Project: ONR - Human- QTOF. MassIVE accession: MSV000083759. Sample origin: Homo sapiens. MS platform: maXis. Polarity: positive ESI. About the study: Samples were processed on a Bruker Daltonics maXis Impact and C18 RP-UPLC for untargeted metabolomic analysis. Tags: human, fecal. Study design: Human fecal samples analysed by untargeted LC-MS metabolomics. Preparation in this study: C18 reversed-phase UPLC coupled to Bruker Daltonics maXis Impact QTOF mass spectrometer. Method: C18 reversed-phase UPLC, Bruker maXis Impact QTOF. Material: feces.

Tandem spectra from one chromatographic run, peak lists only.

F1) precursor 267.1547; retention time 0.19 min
138.971:27 154.966:36 162.992:39 172.977:27 182.961:58 190.987:57 200.972:64 218.982:100 219.983:35 220.981:42

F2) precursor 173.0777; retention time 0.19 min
68.983:4 70.066:43 84.080:6 84.959:100 86.992:11 88.952:8 98.976:4 102.968:11 128.017:5 130.095:10

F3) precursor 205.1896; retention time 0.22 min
84.080:29 112.111:15 120.953:6 130.121:100 131.124:5 132.100:5 138.963:8 148.958:3 156.973:14 174.984:11

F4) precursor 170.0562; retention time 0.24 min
95.059:49 96.067:100 97.073:24 98.975:30 108.043:30 109.075:34 122.060:25 125.070:35 134.058:36 152.069:24

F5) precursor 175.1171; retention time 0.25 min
70.064:100 82.064:22 84.043:23 84.080:22 98.058:16 112.075:21 116.069:15 128.069:19 130.092:24 136.930:14

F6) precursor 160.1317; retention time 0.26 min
70.064:8 83.048:39 98.059:12 101.059:60 102.064:7 130.946:7 138.964:14 148.957:9 156.974:11 160.131:100

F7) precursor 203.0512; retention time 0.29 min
84.080:11 84.958:7 96.040:5 98.983:13 112.076:6 123.055:14 124.038:100 125.041:8 156.971:6 178.972:5

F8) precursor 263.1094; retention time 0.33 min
84.080:31 122.068:15 123.043:13 136.075:37 137.077:22 155.064:14 166.056:14 173.036:15 201.068:16 263.109:100

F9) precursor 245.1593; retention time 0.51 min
84.081:6 103.052:12 112.084:4 116.069:6 120.080:100 121.084:12 127.049:12 158.090:6 166.086:13 175.118:7

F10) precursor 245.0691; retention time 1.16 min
108.995:16 127.006:29 129.019:18 141.022:22 155.036:27 159.033:17 173.048:27 181.053:58 199.062:100 217.073:57

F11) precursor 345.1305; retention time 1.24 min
132.043:21 136.073:19 183.099:100 184.102:14 194.069:14 259.116:24 284.112:19 302.124:12 327.119:47 345.132:48

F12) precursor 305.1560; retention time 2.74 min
122.035:11 137.058:98 138.062:9 151.036:6 181.062:7 213.091:4 305.156:100
